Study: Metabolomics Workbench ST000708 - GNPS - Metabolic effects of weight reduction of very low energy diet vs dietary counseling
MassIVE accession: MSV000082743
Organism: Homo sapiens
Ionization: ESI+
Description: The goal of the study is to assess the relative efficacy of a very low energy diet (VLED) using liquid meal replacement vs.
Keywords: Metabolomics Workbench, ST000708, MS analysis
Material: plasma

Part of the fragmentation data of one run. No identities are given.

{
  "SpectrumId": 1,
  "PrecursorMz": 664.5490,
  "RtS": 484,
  "msms": [[647.5491, 0.76], [646.5448, 0.06], [629.5389, 0.51], [608.3998, 0.08], [367.2836, 0.06], [363.2794, 0.12], [362.2793, 0.19], [361.2764, 0.09], [343.3099, 0.58], [342.3084, 1.00], [341.3041, 0.52], [289.2446, 0.09], [288.2408, 0.24], [287.2364, 0.14], [270.2300, 0.12], [269.2258, 0.09], [204.1822, 0.06], [203.1761, 0.07]]
}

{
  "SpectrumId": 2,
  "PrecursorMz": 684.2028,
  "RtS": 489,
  "msms": [[684.2007, 1.00], [681.9898, 0.01], [475.0055, 0.01], [445.1148, 0.01], [429.0860, 0.29], [415.0401, 0.01], [400.9786, 0.03], [355.0707, 0.12], [341.0168, 0.21], [324.9915, 0.01], [324.9758, 0.01], [295.1064, 0.01], [281.0487, 0.03], [267.0013, 0.03], [223.0592, 0.01], [221.0831, 0.06], [207.0315, 0.02], [147.0644, 0.01]]
}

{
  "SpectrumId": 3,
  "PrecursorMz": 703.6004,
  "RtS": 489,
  "msms": [[703.5957, 1.00], [338.2808, 0.01], [219.1844, 0.03], [184.0710, 0.03], [59.0611, 0.18]]
}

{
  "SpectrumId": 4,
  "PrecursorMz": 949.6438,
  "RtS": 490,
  "msms": [[949.6342, 1.00], [932.7048, 0.02], [932.6254, 0.27], [932.5823, 0.02], [889.6612, 0.03], [889.6168, 0.20], [876.5671, 0.15], [876.5360, 0.11], [837.6890, 0.04], [837.6639, 0.11], [820.4826, 0.18], [815.6938, 0.04], [764.4283, 0.15], [714.4228, 0.04], [311.2029, 0.07], [255.1416, 0.12], [219.1728, 0.26], [199.0712, 0.04]]
}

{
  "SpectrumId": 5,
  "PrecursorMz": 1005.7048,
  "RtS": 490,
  "msms": [[1005.7014, 1.00], [932.6263, 0.37], [932.5534, 0.11], [876.5580, 0.09], [840.5626, 0.03], [838.6895, 0.05], [837.7047, 0.06], [837.6475, 0.03], [820.5544, 0.05], [820.4801, 0.18], [367.2682, 0.03], [311.2015, 0.17], [255.1607, 0.01], [255.1352, 0.19], [219.1951, 0.03], [219.1728, 0.08], [199.0842, 0.01], [199.0630, 0.04]]
}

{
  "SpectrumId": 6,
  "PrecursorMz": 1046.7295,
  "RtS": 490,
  "msms": [[1046.7281, 1.00], [1029.6177, 0.01], [942.6236, 0.07], [838.6813, 0.02], [837.6813, 0.09], [837.6373, 0.01], [59.0618, 0.03]]
}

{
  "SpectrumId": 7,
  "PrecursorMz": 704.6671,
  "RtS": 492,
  "msms": [[704.6582, 1.00], [628.6223, 0.09], [589.5222, 0.05], [59.0613, 0.08]]
}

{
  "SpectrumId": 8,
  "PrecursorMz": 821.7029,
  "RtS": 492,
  "msms": [[821.7044, 1.00], [819.0927, 0.01], [786.6682, 0.01], [762.6325, 0.19], [761.4821, 0.01], [744.6455, 0.02], [638.6328, 0.10], [608.6183, 0.04], [548.4103, 0.02]]
}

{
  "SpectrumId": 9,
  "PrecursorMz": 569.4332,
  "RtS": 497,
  "msms": [[569.4462, 1.00], [569.4232, 0.80], [569.3806, 0.03], [569.3698, 0.11], [569.3521, 0.01], [569.2643, 0.01]]
}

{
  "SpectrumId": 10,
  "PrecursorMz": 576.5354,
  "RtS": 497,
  "msms": [[576.5346, 1.00], [559.4085, 0.03], [559.3684, 0.14], [475.4371, 0.04], [303.2310, 0.03], [221.1383, 0.03], [102.1302, 0.07]]
}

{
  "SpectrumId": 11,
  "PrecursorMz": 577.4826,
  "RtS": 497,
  "msms": [[577.4799, 0.59], [560.3770, 1.00], [517.4548, 0.62], [517.4379, 0.16], [413.2678, 0.14], [278.2186, 0.26], [234.1991, 0.27], [191.1045, 0.41], [149.0915, 0.09]]
}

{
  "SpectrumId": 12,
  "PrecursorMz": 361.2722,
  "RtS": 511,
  "msms": [[361.2724, 0.71], [301.0412, 0.30], [269.2301, 0.08], [257.0055, 0.14], [256.9901, 0.08], [240.9832, 1.00], [203.1776, 0.11], [190.1038, 0.07], [164.0712, 0.08], [163.0766, 0.20], [135.1166, 0.05], [129.1040, 0.04], [98.9742, 0.16], [79.0506, 0.04]]
}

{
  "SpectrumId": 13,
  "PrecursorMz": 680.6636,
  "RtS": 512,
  "msms": [[680.6670, 0.02], [663.5522, 0.03], [663.4555, 0.10], [575.5008, 1.00], [551.3293, 0.02], [547.4615, 0.02], [495.2623, 0.03], [435.3465, 0.03], [409.3279, 0.26], [407.3141, 0.76], [383.3137, 0.52], [381.3018, 0.17], [263.2359, 0.05]]
}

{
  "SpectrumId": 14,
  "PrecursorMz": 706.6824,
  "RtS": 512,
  "msms": [[706.6743, 1.00], [689.5965, 0.04], [630.5897, 0.03], [629.5422, 0.02], [629.5264, 0.05], [573.5051, 0.04], [573.4824, 0.06], [545.4775, 0.04], [545.4482, 0.07], [519.4437, 0.08], [491.4125, 0.03], [489.3923, 0.06], [465.3877, 0.03], [463.3792, 0.08], [435.3466, 0.16], [409.3276, 0.17], [59.0671, 0.02], [59.0609, 0.08]]
}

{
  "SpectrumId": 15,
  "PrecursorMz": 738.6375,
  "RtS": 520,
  "msms": [[738.6360, 1.00], [703.5920, 0.03], [619.6295, 0.02], [619.5087, 0.74], [580.5443, 0.03], [563.4489, 0.03], [433.2903, 0.04], [88.1128, 0.11]]
}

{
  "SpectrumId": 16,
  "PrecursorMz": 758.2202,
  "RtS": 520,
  "msms": [[758.2203, 1.00], [755.8040, 0.01], [741.1990, 0.01], [503.1070, 0.11], [429.0891, 0.08], [415.0354, 0.04], [355.0701, 0.05], [341.0169, 0.07], [326.9692, 0.01], [295.1020, 0.01], [281.0507, 0.14], [266.9987, 0.01], [221.0840, 0.03], [207.0323, 0.01], [184.0739, 0.02], [147.0661, 0.02]]
}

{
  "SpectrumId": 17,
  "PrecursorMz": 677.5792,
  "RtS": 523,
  "msms": [[659.7191, 0.02], [659.6362, 0.03], [659.6096, 0.03], [658.6000, 0.15], [617.2273, 0.03], [617.1794, 0.86], [616.1818, 0.03], [579.5369, 1.00], [576.4079, 0.02], [558.1622, 0.04], [547.4444, 0.06], [59.0646, 0.04]]
}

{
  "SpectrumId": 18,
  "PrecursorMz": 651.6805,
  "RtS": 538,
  "msms": [[633.6367, 1.00], [615.6251, 0.10], [283.2827, 0.03], [282.2781, 0.03], [265.2706, 0.20], [264.2673, 0.24], [252.2684, 0.02]]
}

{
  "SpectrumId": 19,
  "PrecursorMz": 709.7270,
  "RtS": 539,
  "msms": [[692.5970, 0.05], [650.1556, 0.05], [650.1301, 0.05], [604.5386, 0.44], [603.5256, 0.05], [576.5032, 1.00], [575.5005, 0.17], [522.4539, 0.05], [521.4644, 0.05], [492.4175, 0.06], [436.3481, 0.64], [435.3489, 0.37], [412.3504, 0.51], [411.3488, 0.39], [410.3332, 0.48], [409.3320, 0.29], [408.3131, 0.05], [407.3176, 0.06]]
}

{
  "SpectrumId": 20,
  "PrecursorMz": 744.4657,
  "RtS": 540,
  "msms": [[744.4639, 1.00], [727.6523, 0.03], [709.5638, 0.05], [629.5613, 0.14], [609.1898, 0.16], [603.5322, 0.17], [603.5084, 0.13], [600.5290, 0.04], [600.4987, 0.08], [599.5042, 0.94], [591.1852, 0.03], [591.1658, 0.03], [423.3800, 0.06], [337.2794, 0.05], [272.9222, 0.14], [263.2361, 0.03], [216.9046, 0.03], [184.0714, 0.09]]
}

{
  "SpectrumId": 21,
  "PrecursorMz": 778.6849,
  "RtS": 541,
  "msms": [[761.6356, 0.11], [743.6210, 1.00], [725.6095, 0.09], [722.5295, 0.02], [713.5846, 0.02], [710.3829, 0.02], [701.5637, 0.04], [579.5430, 0.02], [575.5115, 0.02], [489.3308, 0.02], [473.3296, 0.29], [461.2961, 0.06], [237.0412, 0.04], [221.0468, 0.22], [209.0114, 0.02], [193.0140, 0.04], [88.1124, 0.03]]
}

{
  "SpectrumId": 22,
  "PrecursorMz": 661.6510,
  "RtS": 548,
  "msms": [[661.6424, 0.16], [644.6331, 0.03], [644.6064, 0.02], [643.6312, 0.03], [626.6140, 1.00], [360.3541, 0.06], [346.3377, 0.08]]
}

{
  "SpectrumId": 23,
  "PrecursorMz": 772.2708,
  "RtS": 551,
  "msms": [[772.2778, 1.00], [770.0511, 0.01], [755.2572, 0.04], [712.1676, 0.01], [712.1058, 0.02], [707.4634, 0.01], [676.1224, 0.01], [517.1575, 0.02], [443.1376, 0.02], [425.4049, 0.01], [369.1212, 0.18], [355.0728, 0.03], [295.1026, 0.15], [281.0509, 0.07], [221.0817, 0.21], [207.0305, 0.07], [184.0747, 0.01], [147.0627, 0.03]]
}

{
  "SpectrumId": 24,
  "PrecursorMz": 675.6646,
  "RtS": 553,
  "msms": [[675.6660, 0.22], [658.6380, 0.05], [640.6286, 1.00], [360.3524, 0.64]]
}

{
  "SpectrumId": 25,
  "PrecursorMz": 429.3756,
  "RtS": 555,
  "msms": [[429.3748, 1.00], [219.1393, 0.06], [165.0881, 0.18], [163.1152, 0.08], [137.0966, 0.02]]
}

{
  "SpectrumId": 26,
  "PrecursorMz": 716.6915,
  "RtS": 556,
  "msms": [[716.6889, 1.00], [714.4449, 0.01], [714.3280, 0.01], [639.6104, 0.01], [601.5294, 0.02], [600.5130, 0.02], [460.3276, 0.02], [459.3521, 0.01], [88.1167, 0.01], [59.0628, 0.17]]
}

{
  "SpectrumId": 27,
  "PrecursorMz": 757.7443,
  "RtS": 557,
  "msms": [[757.7424, 1.00], [755.3087, 0.01], [697.5870, 0.17], [696.5901, 0.01], [398.3014, 0.01], [397.2932, 0.01], [338.2443, 0.06], [337.2408, 0.09], [100.1130, 0.22], [83.0867, 0.02], [55.0575, 0.01]]
}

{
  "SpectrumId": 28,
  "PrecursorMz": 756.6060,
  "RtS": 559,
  "msms": [[756.6048, 1.00], [754.2042, 0.01], [696.5853, 0.31], [636.5463, 0.01], [416.3047, 0.01], [397.2906, 0.02], [338.2431, 0.01], [337.2412, 0.17], [100.1131, 0.01]]
}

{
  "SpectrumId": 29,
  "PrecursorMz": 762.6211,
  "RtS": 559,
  "msms": [[745.6332, 0.14], [727.6158, 0.02], [702.6055, 0.06], [680.6196, 1.00], [601.5200, 0.21], [575.5040, 0.36], [573.4872, 0.33], [547.4730, 0.30], [545.4558, 0.32], [519.4404, 0.41], [517.4224, 0.12], [493.4292, 0.03], [491.4099, 0.70], [489.3907, 0.07], [465.3944, 0.81], [463.3775, 0.49], [343.2550, 0.03], [263.2359, 0.03]]
}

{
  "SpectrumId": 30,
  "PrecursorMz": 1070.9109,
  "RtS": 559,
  "msms": [[1070.8973, 1.00], [680.6782, 0.03], [680.6198, 0.97], [413.2660, 0.79]]
}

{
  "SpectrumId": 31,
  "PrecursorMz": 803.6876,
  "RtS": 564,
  "msms": [[803.6802, 0.30], [785.6671, 0.02], [743.6132, 0.03], [413.2639, 1.00]]
}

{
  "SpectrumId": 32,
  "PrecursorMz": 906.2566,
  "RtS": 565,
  "msms": [[906.2586, 1.00], [889.2561, 0.01], [889.2207, 0.01], [651.1339, 0.01], [577.1261, 0.01], [503.1007, 0.01], [429.0866, 0.17], [415.0279, 0.01], [369.1188, 0.01], [355.0692, 0.12], [341.0169, 0.05], [326.9665, 0.01], [295.1031, 0.01], [281.0519, 0.04], [266.9995, 0.01], [221.0848, 0.03], [207.0310, 0.01], [147.0658, 0.01]]
}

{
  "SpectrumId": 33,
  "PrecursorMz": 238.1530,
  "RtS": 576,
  "msms": [[238.1519, 1.00], [221.1499, 0.40], [196.1454, 0.25], [196.1171, 0.04], [196.1037, 0.06], [159.0393, 0.15], [154.0551, 0.04], [137.0694, 0.11], [136.9827, 0.07], [98.9728, 0.18], [88.1249, 0.30], [88.1098, 0.21], [84.0823, 0.43]]
}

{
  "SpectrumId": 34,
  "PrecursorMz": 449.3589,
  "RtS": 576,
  "msms": [[102.1282, 0.16], [59.0621, 1.00]]
}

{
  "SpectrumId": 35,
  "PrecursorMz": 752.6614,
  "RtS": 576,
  "msms": [[752.6662, 1.00], [679.5598, 0.47], [623.4991, 0.85], [567.4570, 0.11], [567.4305, 0.21], [563.5127, 0.10], [549.4896, 0.22], [535.4642, 0.18], [511.3740, 0.22], [493.4220, 0.13], [481.4209, 0.25], [479.4139, 0.14], [453.3903, 0.08], [392.2858, 0.08], [361.2736, 0.06], [353.2077, 0.32], [297.1468, 0.34], [241.0829, 0.18]]
}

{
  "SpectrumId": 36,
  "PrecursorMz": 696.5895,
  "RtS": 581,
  "msms": [[696.5865, 0.32], [679.5698, 0.42], [623.5025, 1.00], [581.5426, 0.50], [579.5282, 0.02], [567.4676, 0.03], [567.4406, 0.20], [567.4293, 0.09], [511.3907, 0.07], [511.3737, 0.11], [353.2107, 0.33], [311.2026, 0.04], [311.1939, 0.02], [297.1819, 0.04], [297.1513, 0.35], [255.1303, 0.03], [241.0911, 0.25], [199.0739, 0.13]]
}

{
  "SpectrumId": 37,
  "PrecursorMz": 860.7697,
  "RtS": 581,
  "msms": [[860.7601, 1.00], [843.7444, 0.01], [843.7038, 0.04], [604.5452, 0.01], [603.5351, 0.05], [601.5154, 0.05], [587.4823, 0.01], [577.5120, 0.01], [575.5016, 0.06], [549.4825, 0.17], [339.2952, 0.01], [88.1137, 0.12]]
}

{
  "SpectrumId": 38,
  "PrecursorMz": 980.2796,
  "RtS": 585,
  "msms": [[980.2739, 1.00], [963.7250, 0.26], [963.2723, 0.03], [898.6954, 0.01], [822.6535, 0.04], [655.4922, 0.06], [651.1477, 0.01], [503.1050, 0.07], [429.0879, 0.11], [415.0380, 0.02], [369.1245, 0.01], [355.0670, 0.08], [347.2545, 0.01], [341.0175, 0.04], [291.2319, 0.02], [281.0509, 0.05], [221.0841, 0.03], [207.0265, 0.02]]
}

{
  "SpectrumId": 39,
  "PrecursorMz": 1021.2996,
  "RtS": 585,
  "msms": [[1021.2940, 1.00], [969.4943, 0.03], [783.6683, 0.01], [59.0615, 0.03]]
}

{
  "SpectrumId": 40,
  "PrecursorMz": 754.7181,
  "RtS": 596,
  "msms": [[565.5380, 0.02], [565.5066, 0.03], [551.5056, 0.13], [537.4906, 0.64], [523.4710, 0.20], [509.5047, 0.03], [509.4549, 0.71], [495.4388, 0.83], [481.4242, 1.00], [467.4122, 0.14], [453.3926, 0.03], [239.2388, 0.02], [225.2262, 0.02]]
}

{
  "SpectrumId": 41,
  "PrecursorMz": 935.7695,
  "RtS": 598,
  "msms": [[935.7742, 0.75], [850.6957, 1.00], [849.6901, 0.03], [59.0632, 0.03]]
}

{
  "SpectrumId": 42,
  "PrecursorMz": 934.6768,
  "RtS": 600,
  "msms": [[934.6699, 0.92], [876.7155, 0.12], [852.6943, 0.04], [849.6931, 1.00]]
}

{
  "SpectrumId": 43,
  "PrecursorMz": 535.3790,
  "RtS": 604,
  "msms": [[475.3227, 0.08], [419.2338, 0.31], [307.1040, 0.07], [197.0808, 1.00]]
}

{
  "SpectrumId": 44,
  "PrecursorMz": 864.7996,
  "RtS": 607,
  "msms": [[864.7936, 1.00], [862.0421, 0.01], [861.9467, 0.01], [622.4794, 0.01], [605.5474, 0.01], [584.4679, 0.01], [577.5204, 0.03], [88.1128, 0.32]]
}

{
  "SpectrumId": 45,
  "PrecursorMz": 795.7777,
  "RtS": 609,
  "msms": [[778.7028, 0.04], [578.5225, 0.54], [577.5196, 0.19], [552.5067, 0.24], [551.5024, 0.08], [550.4908, 0.54], [549.4875, 0.23], [524.4758, 0.40], [523.4720, 0.21], [522.4597, 1.00], [521.4567, 0.52], [496.4449, 0.49], [495.4420, 0.31], [494.4292, 0.05], [493.4247, 0.03]]
}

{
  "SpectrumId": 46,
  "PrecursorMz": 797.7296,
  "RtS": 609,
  "msms": [[797.7325, 1.00], [580.5328, 0.09], [579.5299, 0.07], [578.5168, 0.02], [554.5212, 0.04], [553.5020, 0.03], [552.5022, 0.11], [551.4921, 0.09], [550.4896, 0.05], [549.4982, 0.02], [526.4853, 0.05], [525.4778, 0.06], [524.4678, 0.16], [523.4630, 0.17], [522.4606, 0.11], [498.4565, 0.07], [497.4464, 0.10], [496.4489, 0.08]]
}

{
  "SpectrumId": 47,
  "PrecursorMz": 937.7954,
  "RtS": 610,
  "msms": [[937.7988, 0.48], [877.7223, 0.04], [852.7059, 1.00], [59.0629, 0.03]]
}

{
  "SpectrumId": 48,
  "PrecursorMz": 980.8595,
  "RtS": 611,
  "msms": [[980.8535, 1.00], [963.7311, 0.24], [851.7061, 0.02], [655.4839, 0.01], [430.0748, 0.02], [429.0860, 0.02], [291.2328, 0.01], [221.0776, 0.01], [102.1289, 0.15], [100.1132, 0.02]]
}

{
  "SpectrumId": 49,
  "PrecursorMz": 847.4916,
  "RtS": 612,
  "msms": [[845.0556, 0.07], [830.7307, 0.43], [812.7214, 0.08], [604.5361, 0.13], [603.5332, 0.06], [602.5219, 0.65], [601.5185, 0.32], [578.5219, 0.05], [576.5051, 0.93], [575.5020, 0.63], [574.4895, 0.86], [573.4868, 0.56], [550.4896, 1.00], [549.4860, 0.78], [548.4744, 0.80], [547.4713, 0.58], [264.2403, 0.03], [263.2369, 0.06]]
}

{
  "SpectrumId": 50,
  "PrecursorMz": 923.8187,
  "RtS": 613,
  "msms": [[920.8329, 0.06], [906.7599, 1.00], [888.7474, 0.07], [652.5363, 0.14], [650.5200, 0.56], [649.5179, 0.24], [628.5371, 0.05], [626.5198, 0.69], [625.5169, 0.31], [624.5049, 0.33], [623.5001, 0.14], [602.5201, 0.64], [601.5159, 0.36], [576.5044, 0.56], [575.5015, 0.35], [574.4890, 0.06], [314.2558, 0.07], [313.2544, 0.11]]
}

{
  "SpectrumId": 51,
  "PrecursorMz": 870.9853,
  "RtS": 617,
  "msms": [[853.7496, 0.43], [853.7113, 0.45], [627.5333, 0.08], [601.5121, 0.11], [599.5005, 0.57], [597.4869, 0.53], [577.5063, 0.15], [575.5356, 0.11], [575.5057, 0.40], [575.4816, 0.22], [573.5066, 0.15], [573.4780, 0.63], [571.4675, 0.32], [549.4984, 0.38], [549.4738, 0.11], [523.4668, 1.00], [313.2590, 0.25], [287.2368, 0.21]]
}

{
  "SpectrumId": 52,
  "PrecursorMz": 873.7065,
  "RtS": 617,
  "msms": [[870.9825, 0.07], [856.7453, 0.84], [838.7349, 0.15], [604.5368, 0.05], [602.5203, 0.34], [601.5172, 0.15], [600.5050, 0.92], [599.5020, 0.54], [578.5204, 0.49], [577.5175, 0.28], [576.5042, 1.00], [575.5012, 0.69], [574.4896, 0.64], [573.4865, 0.38], [550.4880, 0.04], [313.2734, 0.04], [263.2360, 0.05], [261.2204, 0.06]]
}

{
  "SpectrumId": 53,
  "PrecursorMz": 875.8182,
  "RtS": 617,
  "msms": [[872.9700, 0.05], [858.7519, 0.92], [840.7436, 0.12], [604.5280, 0.17], [603.5221, 0.17], [602.5145, 0.82], [601.5074, 0.77], [600.5052, 0.34], [599.5032, 0.08], [580.5245, 0.25], [579.5248, 0.33], [578.5131, 0.96], [577.5090, 1.00], [576.5014, 0.87], [575.4945, 0.60], [574.4866, 0.27], [573.4830, 0.06], [263.2324, 0.03]]
}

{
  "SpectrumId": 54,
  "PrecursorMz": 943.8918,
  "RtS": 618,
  "msms": [[325.2128, 0.03], [100.1124, 0.06], [89.1158, 0.09], [88.1129, 1.00]]
}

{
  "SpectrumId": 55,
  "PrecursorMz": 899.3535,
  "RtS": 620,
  "msms": [[882.7631, 0.95], [881.7631, 0.16], [864.7483, 0.12], [628.5374, 0.09], [626.5223, 0.28], [625.5194, 0.17], [604.5387, 0.37], [603.5342, 0.27], [602.5230, 1.00], [601.5198, 0.77], [600.5075, 0.94], [599.5038, 0.70], [598.4902, 0.09], [578.5227, 0.07], [576.5065, 0.17], [575.5023, 0.15], [550.4891, 0.10], [549.4866, 0.08]]
}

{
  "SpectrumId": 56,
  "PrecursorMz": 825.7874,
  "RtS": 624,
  "msms": [[808.7277, 0.04], [606.5490, 0.03], [581.5360, 0.03], [580.5265, 0.40], [579.5250, 0.36], [578.5230, 0.23], [577.5195, 0.04], [554.5140, 0.25], [553.5097, 0.31], [552.4985, 0.96], [551.4927, 1.00], [550.4945, 0.47], [549.4891, 0.09], [526.4801, 0.37], [525.4801, 0.50], [524.4746, 0.37], [523.4672, 0.12], [522.4474, 0.03]]
}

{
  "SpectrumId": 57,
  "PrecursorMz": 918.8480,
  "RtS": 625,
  "msms": [[918.8459, 0.55], [615.8975, 0.06], [614.8954, 0.86], [613.8909, 1.00], [612.8875, 0.07], [88.1134, 0.16]]
}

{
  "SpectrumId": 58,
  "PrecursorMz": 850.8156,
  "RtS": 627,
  "msms": [[848.0584, 0.02], [833.7490, 0.06], [605.5403, 0.09], [604.5373, 0.07], [579.5260, 0.26], [578.5216, 0.23], [577.5104, 1.00], [576.5067, 0.80], [575.5027, 0.23], [553.5098, 0.45], [552.5065, 0.42], [551.4969, 0.46], [550.4911, 0.32], [549.4846, 0.14], [548.4751, 0.05]]
}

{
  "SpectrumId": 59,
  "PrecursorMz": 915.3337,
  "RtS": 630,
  "msms": [[915.3321, 1.00], [614.8954, 0.01], [613.8911, 0.10], [612.8843, 0.25], [611.8782, 0.41], [610.8723, 0.38], [609.8635, 0.04]]
}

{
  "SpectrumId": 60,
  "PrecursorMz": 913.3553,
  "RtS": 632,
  "msms": [[908.7571, 0.11], [896.8043, 0.09], [896.7684, 0.20], [640.5397, 0.13], [639.5381, 0.11], [613.8860, 0.35], [613.5118, 0.08], [612.8854, 0.35], [611.8748, 0.48], [610.8723, 0.81], [609.8672, 1.00], [608.8579, 0.73], [607.8635, 0.10], [592.5349, 0.45], [591.5314, 0.31], [566.5210, 0.16], [565.5182, 0.12], [203.1801, 0.10]]
}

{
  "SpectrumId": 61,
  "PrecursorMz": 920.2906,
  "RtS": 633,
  "msms": [[903.3564, 0.02], [649.5120, 0.05], [648.5078, 0.05], [647.5060, 0.04], [616.9246, 0.03], [616.8925, 0.04], [615.8948, 1.00], [614.8926, 0.84], [613.8867, 0.28], [88.1105, 0.05]]
}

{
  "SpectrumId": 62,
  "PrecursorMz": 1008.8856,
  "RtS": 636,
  "msms": [[1008.8839, 1.00], [1005.6509, 0.06], [907.7795, 0.03], [907.7552, 0.09], [702.5563, 0.02], [666.5444, 0.02], [666.5161, 0.02], [665.5118, 0.05], [665.5008, 0.02], [640.5075, 0.04], [640.4902, 0.09], [639.4991, 0.12], [579.5497, 0.02], [327.2167, 0.03], [301.2010, 0.03], [100.1121, 0.04], [88.1210, 0.02], [83.0873, 0.01]]
}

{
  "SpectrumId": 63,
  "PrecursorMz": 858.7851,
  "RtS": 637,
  "msms": [[858.7770, 1.00], [855.7535, 0.02], [841.7548, 0.30], [823.7530, 0.01], [601.5081, 0.06], [600.5071, 0.03], [599.5048, 0.07], [589.5520, 0.02], [587.5393, 0.14], [585.5227, 0.30], [575.5042, 0.05], [574.4940, 0.01], [573.4865, 0.07], [563.5407, 0.25], [561.5237, 0.41], [559.5089, 0.10], [535.5219, 0.02]]
}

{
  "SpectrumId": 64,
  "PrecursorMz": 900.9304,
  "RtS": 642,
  "msms": [[883.8159, 0.03], [883.7758, 0.17], [883.7415, 0.04], [629.5457, 0.02], [627.5414, 0.08], [603.5708, 0.03], [603.5350, 0.54], [601.5169, 1.00], [599.5065, 0.09], [579.5347, 0.08], [577.5108, 0.03], [575.4962, 0.02], [313.2756, 0.02]]
}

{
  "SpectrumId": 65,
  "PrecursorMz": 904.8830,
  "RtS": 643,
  "msms": [[901.9369, 0.04], [887.7961, 0.22], [869.7841, 0.04], [631.5551, 0.10], [630.5520, 0.07], [607.5563, 0.41], [606.5527, 0.35], [605.5406, 1.00], [604.5370, 0.87], [603.5276, 0.72], [602.5217, 0.45], [601.5184, 0.13], [581.5358, 0.04], [580.5334, 0.04], [579.5243, 0.04], [578.5201, 0.04], [577.5125, 0.03], [575.5007, 0.04]]
}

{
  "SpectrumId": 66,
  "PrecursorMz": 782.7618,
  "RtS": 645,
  "msms": [[782.7583, 0.50], [765.7371, 0.15], [565.5540, 0.16], [537.5206, 0.55], [535.8151, 0.02], [523.4662, 0.19], [509.4881, 1.00], [495.4560, 0.03], [495.4305, 0.05], [481.4612, 0.02]]
}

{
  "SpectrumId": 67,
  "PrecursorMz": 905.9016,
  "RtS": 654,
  "msms": [[902.9412, 0.03], [888.8066, 0.07], [632.5667, 0.13], [631.5622, 0.06], [608.5684, 0.22], [607.5651, 0.11], [606.5519, 1.00], [605.5494, 0.53], [604.5367, 0.91], [603.5336, 0.49], [580.5374, 0.03], [578.5206, 0.07], [577.5188, 0.04], [576.5056, 0.06], [575.5003, 0.03]]
}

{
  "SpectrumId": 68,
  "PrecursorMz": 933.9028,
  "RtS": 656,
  "msms": [[930.9294, 0.09], [916.8484, 0.11], [916.8160, 0.20], [660.5881, 0.18], [636.5914, 0.40], [635.5882, 0.41], [634.5822, 1.00], [633.5745, 0.76], [632.5634, 0.63], [631.5602, 0.54], [630.5516, 0.19], [609.5710, 0.12], [607.5530, 0.11], [606.5446, 0.11], [604.5375, 0.81], [603.5259, 0.54], [576.4933, 0.11], [88.1124, 0.18]]
}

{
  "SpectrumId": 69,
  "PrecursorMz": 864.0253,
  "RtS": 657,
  "msms": [[846.7980, 0.25], [604.5358, 0.03], [590.5579, 1.00], [589.5544, 0.45], [578.5207, 0.23], [577.5159, 0.12], [564.5421, 0.65], [563.5384, 0.34]]
}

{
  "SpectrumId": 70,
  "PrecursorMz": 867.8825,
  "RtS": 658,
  "msms": [[865.0416, 0.03], [580.5369, 1.00], [579.5331, 0.73], [578.6913, 0.02], [253.2522, 0.02]]
}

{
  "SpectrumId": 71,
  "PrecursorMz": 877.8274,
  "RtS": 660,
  "msms": [[860.8021, 0.08], [841.7662, 0.08], [606.5474, 0.15], [605.5400, 0.05], [605.5178, 0.05], [604.5350, 0.62], [603.5316, 0.29], [592.5331, 0.04], [590.5644, 0.07], [580.5303, 0.14], [579.5266, 0.12], [578.5934, 0.05], [578.5225, 1.00], [577.5150, 0.54], [576.5106, 0.11], [576.4895, 0.06], [575.5076, 0.13], [59.0634, 0.06]]
}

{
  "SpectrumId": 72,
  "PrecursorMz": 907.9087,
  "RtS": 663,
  "msms": [[904.9571, 0.03], [890.8249, 0.04], [662.6146, 0.02], [634.5850, 0.36], [633.5811, 0.16], [608.5685, 0.66], [607.5659, 0.34], [606.5533, 1.00], [605.5498, 0.59], [580.5380, 0.13], [579.5340, 0.07], [578.5222, 0.25], [577.5186, 0.15], [552.5060, 0.03]]
}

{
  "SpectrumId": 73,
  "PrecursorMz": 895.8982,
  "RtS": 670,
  "msms": [[622.5836, 0.04], [608.5684, 1.00], [607.5641, 0.49], [594.5530, 0.05], [593.5499, 0.02], [580.5371, 0.51], [579.5328, 0.26]]
}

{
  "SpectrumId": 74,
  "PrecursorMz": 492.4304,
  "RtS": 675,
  "msms": [[475.2997, 0.10], [419.2420, 0.03], [363.1700, 0.07], [251.0455, 0.02], [102.1286, 1.00], [60.0837, 0.03]]
}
